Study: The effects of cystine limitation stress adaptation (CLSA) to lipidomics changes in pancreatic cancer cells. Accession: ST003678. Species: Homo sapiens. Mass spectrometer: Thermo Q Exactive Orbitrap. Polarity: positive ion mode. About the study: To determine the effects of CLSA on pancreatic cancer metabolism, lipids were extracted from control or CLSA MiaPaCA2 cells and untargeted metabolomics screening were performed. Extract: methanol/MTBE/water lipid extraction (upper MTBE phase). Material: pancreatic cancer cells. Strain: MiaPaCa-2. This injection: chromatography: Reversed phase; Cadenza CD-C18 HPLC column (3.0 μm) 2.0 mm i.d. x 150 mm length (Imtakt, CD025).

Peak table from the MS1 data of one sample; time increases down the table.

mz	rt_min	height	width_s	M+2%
458.384	4.04	7.4e5	21	-
328.321	4.04	5.5e5	42	-
277.180	4.04	5.4e5	48	-
450.322	4.04	4.4e5	18	-
243.123	4.04	3.4e5	29	-
512.416	4.04	3.3e5	16	-
494.260	4.04	3.2e5	33	-
452.286	4.07	6.6e5	28	-
482.260	4.07	6.5e5	46	-
508.340	4.07	5.9e5	10	-
391.252	4.07	5.3e5	36	-
319.231	4.07	4.5e5	32	-
466.302	4.07	4.5e5	31	-
422.312	4.07	4.4e5	24	-
346.347	4.07	4.0e5	13	-
258.134	4.07	3.8e5	37	-
491.361	4.13	1.8e6	16	-
406.244	4.13	1.4e6	273	-
435.279	4.13	6.3e5	58	-
365.237	4.13	6.1e5	24	-
506.296	4.13	6.0e5	19	-
405.304	4.13	5.4e5	21	-
339.142	4.13	5.1e5	14	-
566.354	4.13	4.6e5	61	-
182.985	4.13	4.5e5	14	-
610.380	4.13	4.4e5	19	-
546.359	4.13	4.2e5	36	-
552.302	4.13	3.6e5	19	-
564.374	4.13	3.6e5	24	-
518.333	4.18	7.2e5	39	-
480.281	4.18	5.0e5	42	-
424.363	4.18	4.9e5	19	-
412.379	4.18	4.8e5	17	-
468.390	4.18	4.5e5	16	-
552.338	4.18	3.8e5	29	-
478.338	4.18	3.7e5	49	-
362.181	4.18	3.5e5	37	-
235.169	4.18	3.3e5	75	-
376.306	4.18	3.3e5	17	-
458.275	4.18	3.2e5	72	-
309.242	4.23	2.2e6	33	-
328.285	4.23	6.6e5	21	-
411.367	4.23	4.8e5	33	-
294.192	4.23	4.5e5	66	-
220.118	4.23	4.1e5	97	-
378.285	4.23	3.9e5	24	-
330.300	4.23	3.7e5	41	-
351.257	4.23	3.3e5	24	-
284.331	4.27	1.9e6	19	-
408.296	4.27	6.6e5	56	-
428.301	4.27	4.1e5	79	-
337.205	4.27	3.8e5	29	-
400.233	4.27	3.7e5	29	-
248.186	4.27	3.5e5	24	-
302.305	4.31	7.2e5	18	-
521.352	4.31	5.2e5	51	-
422.326	4.31	5.0e5	13	-
438.234	4.31	4.7e5	22	-
572.372	4.31	3.5e5	18	-
250.165	4.31	3.3e5	16	-
237.149	4.31	3.3e5	21	-
496.340	4.35	4.5e6	15	-
299.149	4.39	4.1e5	15	-
682.363	4.44	2.7e6	23	-
263.168	4.44	3.8e5	18	-
170.089	4.44	3.7e5	61	-
710.395	4.48	5.4e6	20	-
637.304	4.48	3.9e6	20	-
1290.631	4.48	9.5e5	13	-
659.287	4.48	8.9e5	20	-
1374.723	4.48	7.6e5	15	-
1015.030	4.48	6.6e5	13	-
408.310	4.48	3.6e5	23	-
304.300	4.53	4.3e6	10	-
332.331	4.53	2.7e6	10	-
182.985	4.53	1.5e6	14	-
184.986	4.53	8.9e5	10	-
695.359	4.53	6.0e5	20	-
144.982	4.53	4.1e5	26	-
342.300	4.53	3.6e5	32	-
972.481	4.53	3.6e5	10	-
700.314	4.53	3.5e5	14	-
530.324	4.57	1.4e6	18	-
654.834	4.57	8.2e5	15	-
167.107	4.57	5.4e5	55	-
454.293	4.57	5.1e5	12	-
712.401	4.61	4.8e5	20	-
408.324	4.65	3.4e6	13	-
420.311	4.65	2.6e6	21	-
356.316	4.65	6.1e5	13	-
385.342	4.65	5.9e5	14	-
424.363	4.65	4.8e5	11	-
225.112	4.65	3.8e5	30	-
292.139	4.65	3.7e5	71	-
270.316	4.68	3.1e6	16	-
294.155	4.68	4.4e5	31	-
257.138	4.68	3.5e5	63	-
418.317	4.68	3.5e5	43	-
424.306	4.68	3.3e5	21	-
269.099	4.73	1.5e6	14	-
372.347	4.73	8.7e5	16	-
380.337	4.73	6.0e5	14	-
402.358	4.73	4.5e5	14	-
444.369	4.73	4.0e5	20	-
256.300	4.75	5.8e5	16	-
178.159	4.75	3.5e5	36	-
388.306	4.80	1.2e6	27	-
518.322	4.80	6.4e5	9	-
472.400	4.80	5.5e5	22	-
420.332	4.83	2.6e6	18	-
173.209	4.83	3.8e5	102	-
386.327	4.83	3.7e5	54	-
311.258	4.88	3.1e6	29	-
411.358	4.88	2.3e6	18	-
336.311	4.88	8.7e5	13	-
450.322	4.88	5.9e5	72	-
342.337	4.88	3.7e5	16	-
476.395	4.88	3.5e5	11	-
285.243	4.88	3.5e5	41	-
446.384	4.88	3.4e5	13	-
428.264	4.88	3.2e5	29	-
412.379	4.92	2.4e6	36	-
370.332	4.92	1.3e6	29	-
328.285	4.92	9.9e5	46	-
384.347	4.92	9.1e5	39	-
286.310	4.92	7.3e5	20	-
504.426	4.92	7.1e5	18	-
488.431	4.92	6.8e5	20	-
404.337	4.92	5.6e5	22	-
552.338	4.92	5.0e5	59	-
347.262	4.92	4.9e5	102	-
508.276	4.92	4.5e5	24	-
305.215	4.92	4.2e5	13	-
416.337	4.92	3.3e5	15	-
462.379	4.92	3.3e5	15	-
144.175	4.97	4.2e6	45	-
398.363	4.97	1.1e6	41	-
292.285	4.97	9.2e5	15	-
379.284	4.97	5.0e5	29	-
179.107	4.97	4.2e5	31	-
275.258	4.97	3.8e5	10	-
454.293	5.02	1.8e6	17	15
152.071	5.02	6.2e5	195	-
406.368	5.02	4.5e5	27	-
592.369	5.02	4.0e5	68	-
376.378	5.02	3.6e5	10	-
610.380	5.02	3.4e5	59	-
246.134	5.05	1.3e6	505	-
578.390	5.05	5.4e5	30	-
352.233	5.05	3.8e5	40	-
195.138	5.05	3.3e5	22	-
360.362	5.09	5.5e6	19	-
534.416	5.09	5.3e5	29	-
538.359	5.09	4.0e5	38	-
532.312	5.09	3.8e5	33	-
144.175	5.12	4.2e6	26	-
346.295	5.12	1.2e6	19	-
345.247	5.12	5.1e5	64	-
299.149	5.12	3.5e5	21	-
396.311	5.17	3.4e6	29	-
480.308	5.17	2.6e6	19	-
508.400	5.17	8.1e5	16	-
182.985	5.17	7.6e5	21	-
520.400	5.17	4.7e5	74	-
289.184	5.17	4.0e5	36	-
250.165	5.17	3.5e5	20	-
213.149	5.17	3.4e5	42	-
286.165	5.20	5.0e5	54	-
424.306	5.20	4.6e5	16	-
454.265	5.20	3.9e5	24	-
340.248	5.20	3.5e5	57	-
480.405	5.20	3.4e5	25	-
330.300	5.20	3.4e5	19	-
141.091	5.24	4.6e5	65	-
414.358	5.24	4.6e5	49	-
328.321	5.24	4.4e5	30	-
272.258	5.29	7.5e5	15	-
255.232	5.29	6.6e5	17	-
373.314	5.29	5.4e5	41	-
402.358	5.29	3.7e5	29	-
374.327	5.32	1.6e6	26	-
356.352	5.32	1.5e6	20	-
458.421	5.32	1.2e6	28	-
408.296	5.32	1.1e6	47	-
416.374	5.32	7.3e5	26	-
430.389	5.32	6.5e5	35	-
422.340	5.32	6.0e5	24	-
314.305	5.32	5.2e5	10	-
357.300	5.32	4.1e5	28	-
436.342	5.37	1.2e6	16	-
402.249	5.37	1.2e6	388	-
342.337	5.37	6.9e5	15	-
444.405	5.37	6.0e5	22	-
344.280	5.37	5.9e5	29	-
355.284	5.37	5.6e5	31	-
516.353	5.37	3.5e5	64	-
290.196	5.41	1.7e6	479	-
335.221	5.41	9.2e5	16	-
428.374	5.41	4.3e5	23	-
462.342	5.41	3.6e5	76	-
422.327	5.46	2.0e6	32	-
520.440	5.46	5.4e5	30	-
492.406	5.46	3.8e5	30	-
536.431	5.46	3.7e5	48	-
408.311	5.46	3.6e5	18	-
201.112	5.46	3.4e5	48	-
273.170	5.52	4.1e5	25	-
506.361	5.56	1.0e6	20	-
502.301	5.56	3.4e5	44	-
275.168	5.56	3.3e5	17	-
477.326	5.59	5.8e5	21	-
506.423	5.59	4.2e5	20	-
269.138	5.59	3.5e5	100	-
144.175	5.63	4.5e6	19	-
419.318	5.63	1.1e6	37	-
199.189	5.63	3.9e5	56	-
311.185	5.63	3.4e5	28	-
311.258	5.66	7.7e5	21	-
393.268	5.66	5.0e5	72	-
255.123	5.66	3.7e5	70	-
442.280	5.66	3.3e5	65	-
344.316	5.70	3.2e5	37	-
372.311	5.74	2.3e6	19	-
406.368	5.74	9.7e5	17	-
300.181	5.74	8.4e5	430	-
392.352	5.74	4.0e5	13	-
305.179	5.74	3.5e5	42	-
362.290	5.74	3.3e5	14	-
784.468	5.77	4.8e5	15	-
332.280	5.77	4.5e5	21	-
178.159	5.77	4.4e5	11	-
700.373	5.77	3.3e5	13	-
270.206	5.80	3.6e5	15	-
289.184	5.80	3.3e5	13	-
376.342	5.84	6.7e5	23	-
334.295	5.84	3.2e5	15	-
438.298	5.87	2.8e6	18	-
289.221	5.87	4.4e5	25	-
460.436	5.87	3.8e5	29	-
248.186	5.87	3.7e5	28	-
418.389	5.87	3.3e5	22	-
508.377	5.91	2.0e6	18	-
330.300	5.91	6.7e5	47	-
428.301	5.91	4.7e5	29	-
209.117	5.95	3.5e5	63	-
182.985	6.00	3.2e6	15	-
144.982	6.00	8.8e5	18	-
304.300	6.00	7.5e5	26	-
141.959	6.00	6.7e5	18	-
506.361	6.00	6.4e5	21	-
510.356	6.00	4.0e5	13	-
171.157	6.00	3.2e5	32	-
372.347	6.06	4.0e5	51	-
507.336	6.06	3.4e5	33	-
398.327	6.09	9.4e5	19	-
352.233	6.09	3.4e5	30	-
309.326	6.13	1.9e6	19	-
439.282	6.13	4.0e5	14	-
414.249	6.13	3.3e5	44	-
440.314	6.18	5.1e6	17	8
540.403	6.18	8.6e5	17	-
526.387	6.18	4.3e5	12	-
498.356	6.18	3.4e5	15	-
256.263	6.22	2.3e6	17	-
447.315	6.22	8.7e5	385	-
357.384	6.22	6.0e5	15	-
414.394	6.22	4.0e5	47	-
194.118	6.22	3.7e5	36	-
466.329	6.26	9.4e5	13	-
300.290	6.26	8.1e5	19	-
181.122	6.26	5.2e5	183	-
156.175	6.26	3.6e5	26	-
199.181	6.26	3.5e5	45	-
493.377	6.30	1.2e6	16	-
178.159	6.30	3.8e5	47	-
236.149	6.30	3.6e5	41	-
407.247	6.37	3.5e5	12	-
534.416	6.37	3.3e5	40	-
333.247	6.40	4.8e5	19	-
494.361	6.40	3.9e5	19	-
169.170	6.40	3.5e5	62	-
282.222	6.45	3.6e6	19	-
464.286	6.45	1.0e6	226	-
554.176	6.45	4.2e5	14	-
288.253	6.45	3.2e5	35	-
288.181	6.49	1.7e6	481	-
302.233	6.49	1.4e6	383	-
478.265	6.49	4.6e5	149	-
560.380	6.49	4.3e5	30	-
378.300	6.49	3.4e5	135	-
326.305	6.53	1.9e6	17	-
364.269	6.53	1.1e6	277	-
260.186	6.53	1.1e6	364	-
552.338	6.53	5.5e5	24	-
564.338	6.53	4.7e5	47	-
427.426	6.53	4.4e5	22	-
451.274	6.53	3.4e5	20	-
440.410	6.57	2.9e6	20	-
407.284	6.57	1.1e6	370	-
375.257	6.57	8.5e5	383	-
388.233	6.57	7.6e5	278	-
264.181	6.57	5.6e5	45	-
465.326	6.57	5.3e5	26	-
494.333	6.57	5.1e5	49	-
420.223	6.57	4.8e5	65	-
282.279	6.57	4.8e5	14	-
339.141	6.57	4.5e5	17	-
466.301	6.57	4.4e5	38	-
358.368	6.57	4.2e5	20	-
393.231	6.57	4.2e5	26	-
433.335	6.57	4.1e5	19	-
526.286	6.57	4.0e5	115	-
453.253	6.57	4.0e5	31	-
524.307	6.57	4.0e5	73	-
360.311	6.57	3.8e5	31	-
540.301	6.57	3.5e5	28	-
423.278	6.57	3.5e5	31	-
505.357	6.57	3.4e5	29	-
564.302	6.57	3.4e5	45	-
444.259	6.57	3.2e5	67	-
606.385	6.57	3.2e5	28	-
346.259	6.61	2.4e6	393	-
404.228	6.61	6.5e5	33	-
286.201	6.61	5.0e5	65	-
537.347	6.65	5.0e5	16	-
416.228	6.65	3.6e5	40	-
564.374	6.65	3.5e5	41	-
182.985	6.69	1.6e6	12	-
372.275	6.69	1.3e6	454	-
416.264	6.69	1.1e6	381	-
421.263	6.69	7.0e5	221	-
479.305	6.69	5.0e5	28	-
314.269	6.69	4.9e5	43	-
538.359	6.69	4.3e5	41	-
437.294	6.69	3.3e5	28	-
317.252	6.69	3.3e5	21	-
406.317	6.69	3.2e5	14	-
516.353	6.73	4.9e5	21	-
220.118	6.73	4.0e5	19	-
414.322	6.73	3.4e5	31	-
580.369	6.73	3.3e5	28	-
256.154	6.77	5.0e5	31	-
519.336	6.77	3.4e5	21	-
193.144	6.80	3.4e5	46	-
312.362	6.84	1.2e6	19	-
256.263	6.84	9.2e5	18	-
349.241	6.84	5.8e5	309	-
495.300	6.84	4.8e5	12	-
241.143	6.84	3.6e5	73	-
460.254	6.84	3.3e5	18	-
397.183	6.84	3.2e5	20	-
432.223	6.88	4.6e5	14	-
359.262	6.88	3.8e5	34	-
184.986	6.91	5.7e5	52	-
250.129	6.91	4.4e5	14	-
144.175	6.94	4.2e6	19	-
424.342	6.94	6.4e5	17	-
330.300	6.94	5.4e5	17	-
227.248	6.94	3.9e5	9	-
461.330	6.94	3.5e5	35	-
213.149	6.94	3.2e5	66	-
494.361	6.97	3.6e5	14	-
311.258	7.00	5.2e5	23	-
414.394	7.00	3.8e5	15	-
524.372	7.00	3.3e5	21	-
412.378	7.03	3.8e5	12	-
386.290	7.08	6.8e5	163	-
326.233	7.08	3.2e5	103	-
336.253	7.12	8.8e5	15	-
230.175	7.12	8.4e5	209	-
347.226	7.12	8.1e5	33	-
376.197	7.12	7.8e5	192	-
458.275	7.12	3.5e5	12	-
428.374	7.17	1.1e6	21	-
188.128	7.17	1.0e6	479	-
331.231	7.17	4.2e5	97	-
282.279	7.20	7.9e5	19	-
383.400	7.20	3.9e5	17	-
253.144	7.23	3.6e5	33	-
305.179	7.23	3.3e5	19	-
491.341	7.23	3.3e5	14	-
375.294	7.23	3.3e5	23	-
462.343	7.28	4.0e5	14	-
608.364	7.28	3.5e5	28	-
538.359	7.32	4.9e5	38	-
386.254	7.35	1.3e6	401	-
474.306	7.35	1.1e6	141	-
380.264	7.35	7.1e5	56	-
318.155	7.35	4.6e5	66	-
522.291	7.35	4.4e5	52	-
346.222	7.39	2.9e6	478	-
562.359	7.39	5.1e5	82	-
437.258	7.39	4.4e5	35	-
242.284	7.39	3.5e5	35	-
144.175	7.42	4.5e6	21	-
421.299	7.42	5.3e5	85	-
270.279	7.42	5.1e5	26	-
157.086	7.42	5.1e5	177	-
378.285	7.42	4.1e5	26	-
474.343	7.42	3.9e5	42	-
